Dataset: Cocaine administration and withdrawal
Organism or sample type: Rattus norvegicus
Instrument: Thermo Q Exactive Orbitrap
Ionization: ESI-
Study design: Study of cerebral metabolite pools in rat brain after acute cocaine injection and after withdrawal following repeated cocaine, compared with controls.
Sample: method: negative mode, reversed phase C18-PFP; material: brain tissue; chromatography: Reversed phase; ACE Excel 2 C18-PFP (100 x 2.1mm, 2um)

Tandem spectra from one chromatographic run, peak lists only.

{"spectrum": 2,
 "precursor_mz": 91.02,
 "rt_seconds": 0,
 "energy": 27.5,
 "ions": [[59.04, 0.03], [70.88, 0.07], [89.05, 0.05], [91.00, 1.00]]}

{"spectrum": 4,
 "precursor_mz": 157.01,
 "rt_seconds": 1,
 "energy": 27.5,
 "ions": [[101.11, 0.01], [111.09, 0.01], [112.00, 0.01], [112.95, 0.08], [139.16, 0.04], [157.08, 1.00]]}

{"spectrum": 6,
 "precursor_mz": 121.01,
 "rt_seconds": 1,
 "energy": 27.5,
 "ions": [[76.93, 0.04], [120.91, 1.00]]}

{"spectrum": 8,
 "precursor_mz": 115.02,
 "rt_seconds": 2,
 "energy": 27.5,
 "ions": [[70.97, 0.03], [96.93, 0.01], [114.91, 1.00]]}

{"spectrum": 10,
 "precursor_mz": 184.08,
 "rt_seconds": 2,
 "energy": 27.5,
 "ions": [[57.07, 0.06], [68.95, 0.07], [75.10, 0.01], [88.97, 0.50], [94.27, 0.03], [97.01, 0.08], [98.97, 0.05], [101.04, 0.18], [102.16, 0.02], [108.96, 0.08], [112.90, 0.03], [115.21, 0.01], [121.26, 0.05], [123.18, 0.21], [124.28, 0.03], [124.89, 0.02], [135.95, 0.03], [137.23, 0.04], [137.85, 0.02], [138.99, 0.66], [140.19, 0.05], [141.08, 0.25], [142.80, 0.02], [153.14, 0.02], [154.89, 0.08], [156.24, 0.02], [156.87, 0.03], [164.96, 1.00], [166.71, 0.23]]}

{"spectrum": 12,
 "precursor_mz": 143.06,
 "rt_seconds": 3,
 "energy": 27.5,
 "ions": [[59.08, 0.01], [81.02, 0.01], [96.91, 0.01], [98.97, 0.04], [100.11, 0.01], [112.97, 0.01], [114.14, 0.01], [125.08, 0.04], [143.11, 1.00]]}

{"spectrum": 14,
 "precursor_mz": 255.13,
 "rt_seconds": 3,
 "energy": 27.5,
 "ions": [[112.79, 0.01], [136.75, 0.01], [167.23, 0.01], [173.00, 0.07], [179.13, 0.04], [194.72, 0.02], [197.06, 0.02], [210.13, 0.09], [210.90, 0.07], [222.11, 0.02], [226.05, 0.01], [232.40, 0.02], [233.12, 0.10], [235.95, 0.07], [236.92, 1.00], [238.03, 0.18], [240.03, 0.05], [241.31, 0.01], [244.99, 0.11], [245.88, 0.09], [247.37, 0.11], [255.03, 0.22]]}

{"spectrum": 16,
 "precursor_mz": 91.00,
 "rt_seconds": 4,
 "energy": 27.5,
 "ions": [[59.02, 0.07], [70.93, 0.07], [89.02, 0.03], [90.92, 1.00]]}

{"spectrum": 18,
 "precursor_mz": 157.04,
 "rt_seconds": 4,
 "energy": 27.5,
 "ions": [[58.95, 0.01], [87.07, 0.02], [112.92, 0.06], [128.95, 0.01], [139.10, 0.04], [157.09, 1.00]]}

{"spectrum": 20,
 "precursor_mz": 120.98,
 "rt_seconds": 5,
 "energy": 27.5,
 "ions": [[77.07, 0.03], [120.96, 1.00]]}

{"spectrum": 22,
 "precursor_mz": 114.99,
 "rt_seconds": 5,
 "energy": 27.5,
 "ions": [[97.01, 0.02], [115.07, 1.00]]}

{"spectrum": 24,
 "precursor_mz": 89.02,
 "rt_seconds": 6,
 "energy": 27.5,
 "ions": [[87.98, 0.07], [88.93, 1.00]]}

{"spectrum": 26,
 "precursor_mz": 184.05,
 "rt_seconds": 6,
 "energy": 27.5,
 "ions": [[59.06, 0.03], [63.99, 0.02], [71.20, 0.03], [71.90, 0.04], [82.96, 0.07], [84.79, 0.07], [89.02, 0.40], [93.19, 0.02], [94.08, 0.12], [96.07, 0.02], [97.00, 0.10], [101.15, 0.08], [109.03, 0.31], [110.99, 0.04], [111.92, 0.08], [113.02, 0.08], [116.89, 0.02], [121.05, 0.02], [137.20, 0.02], [139.03, 1.00], [141.10, 0.09], [147.00, 0.02], [151.06, 0.07], [153.31, 0.05], [154.84, 0.16], [165.01, 0.56], [166.20, 0.05], [167.02, 0.01]]}

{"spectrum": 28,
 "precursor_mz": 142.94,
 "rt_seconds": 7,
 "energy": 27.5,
 "ions": [[85.06, 0.01], [96.85, 0.01], [98.99, 0.08], [115.14, 0.02], [125.05, 0.04], [143.01, 1.00]]}

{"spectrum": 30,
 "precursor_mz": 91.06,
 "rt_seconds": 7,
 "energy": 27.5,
 "ions": [[59.00, 0.07], [71.07, 0.08], [89.02, 0.03], [90.93, 1.00]]}

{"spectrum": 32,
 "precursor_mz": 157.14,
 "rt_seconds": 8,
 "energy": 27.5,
 "ions": [[98.92, 0.01], [111.25, 0.02], [112.79, 0.05], [113.98, 0.01], [126.94, 0.01], [138.08, 0.01], [138.99, 0.05], [141.09, 0.01], [157.03, 1.00]]}

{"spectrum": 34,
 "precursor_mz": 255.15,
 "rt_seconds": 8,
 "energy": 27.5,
 "ions": [[110.86, 0.01], [112.56, 0.02], [129.16, 0.03], [192.24, 0.09], [194.18, 0.07], [195.06, 0.03], [197.04, 0.03], [209.96, 0.05], [211.02, 0.05], [213.11, 0.06], [216.96, 0.02], [223.01, 0.02], [225.33, 0.05], [226.14, 0.02], [232.91, 0.05], [236.80, 1.00], [237.97, 0.20], [239.37, 0.04], [245.05, 0.04], [245.90, 0.02], [246.84, 0.09], [255.27, 0.46]]}

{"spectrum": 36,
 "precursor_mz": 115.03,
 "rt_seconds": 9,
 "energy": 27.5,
 "ions": [[70.88, 0.01], [96.96, 0.02], [114.92, 1.00]]}

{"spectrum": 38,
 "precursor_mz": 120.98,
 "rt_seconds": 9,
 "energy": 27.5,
 "ions": [[60.99, 0.01], [76.88, 0.02], [120.95, 1.00]]}

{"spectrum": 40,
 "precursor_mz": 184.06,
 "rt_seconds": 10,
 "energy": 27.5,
 "ions": [[57.13, 0.05], [63.78, 0.01], [68.84, 0.03], [72.98, 0.02], [84.82, 0.03], [87.23, 0.01], [88.88, 0.19], [93.02, 0.01], [94.25, 0.02], [97.05, 0.02], [99.13, 0.03], [101.04, 0.10], [109.05, 0.17], [112.93, 0.05], [120.12, 0.02], [121.22, 0.06], [125.05, 0.16], [134.82, 0.02], [137.14, 0.03], [139.05, 1.00], [140.04, 0.12], [141.13, 0.11], [141.93, 0.03], [145.19, 0.02], [149.08, 0.02], [150.15, 0.04], [153.22, 0.07], [154.99, 0.07], [165.08, 0.58], [165.95, 0.03], [166.84, 0.08], [174.05, 0.05]]}

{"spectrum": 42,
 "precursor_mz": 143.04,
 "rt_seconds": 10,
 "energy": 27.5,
 "ions": [[98.96, 0.06], [100.18, 0.01], [114.02, 0.03], [125.07, 0.01], [143.11, 1.00]]}

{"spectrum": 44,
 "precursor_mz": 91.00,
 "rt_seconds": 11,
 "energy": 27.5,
 "ions": [[58.93, 0.04], [70.95, 0.06], [88.80, 0.02], [90.87, 1.00]]}

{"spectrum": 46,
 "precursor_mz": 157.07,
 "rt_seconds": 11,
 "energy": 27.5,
 "ions": [[58.85, 0.02], [95.03, 0.01], [99.03, 0.01], [100.93, 0.01], [111.90, 0.01], [113.13, 0.09], [116.91, 0.01], [138.14, 0.01], [139.05, 0.05], [157.05, 1.00]]}

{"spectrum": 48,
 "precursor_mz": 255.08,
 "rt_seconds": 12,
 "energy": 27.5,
 "ions": [[112.90, 0.03], [124.78, 0.07], [135.17, 0.01], [155.01, 0.03], [160.90, 0.07], [166.90, 0.02], [187.83, 0.02], [191.96, 0.03], [193.06, 0.08], [196.98, 0.02], [209.82, 0.09], [211.20, 0.18], [227.24, 0.04], [232.86, 0.01], [235.96, 0.08], [236.91, 1.00], [237.89, 0.05], [245.30, 0.11], [246.02, 0.13], [246.77, 0.02], [253.40, 0.02], [254.79, 0.50]]}

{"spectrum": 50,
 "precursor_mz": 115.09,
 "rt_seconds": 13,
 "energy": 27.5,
 "ions": [[70.99, 0.02], [87.03, 0.01], [97.04, 0.01], [114.99, 1.00]]}

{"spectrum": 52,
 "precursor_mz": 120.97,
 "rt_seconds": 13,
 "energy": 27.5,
 "ions": [[77.03, 0.06], [120.93, 1.00]]}

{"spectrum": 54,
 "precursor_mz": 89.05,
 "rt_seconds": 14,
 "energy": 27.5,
 "ions": [[88.06, 0.10], [88.92, 1.00]]}

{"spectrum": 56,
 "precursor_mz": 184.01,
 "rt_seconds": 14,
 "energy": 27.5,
 "ions": [[68.91, 0.07], [73.05, 0.05], [82.95, 0.02], [87.20, 0.02], [88.97, 0.50], [90.89, 0.01], [97.20, 0.02], [100.96, 0.19], [109.15, 0.06], [110.07, 0.04], [113.03, 0.05], [114.34, 0.01], [125.08, 0.05], [126.15, 0.06], [127.15, 0.02], [135.06, 0.03], [137.14, 0.02], [139.06, 0.92], [139.80, 0.15], [140.95, 0.12], [150.79, 0.04], [153.19, 0.03], [154.95, 0.32], [165.00, 1.00], [165.98, 0.15], [167.08, 0.03], [184.02, 0.02]]}

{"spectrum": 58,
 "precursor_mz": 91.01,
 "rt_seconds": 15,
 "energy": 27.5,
 "ions": [[58.93, 0.05], [70.97, 0.06], [89.01, 0.04], [90.83, 1.00]]}

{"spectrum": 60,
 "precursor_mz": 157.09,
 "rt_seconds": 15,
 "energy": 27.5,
 "ions": [[95.08, 0.02], [111.07, 0.02], [112.03, 0.01], [113.00, 0.05], [114.04, 0.02], [116.99, 0.01], [126.89, 0.01], [129.06, 0.01], [139.17, 0.08], [140.12, 0.01], [157.06, 1.00]]}
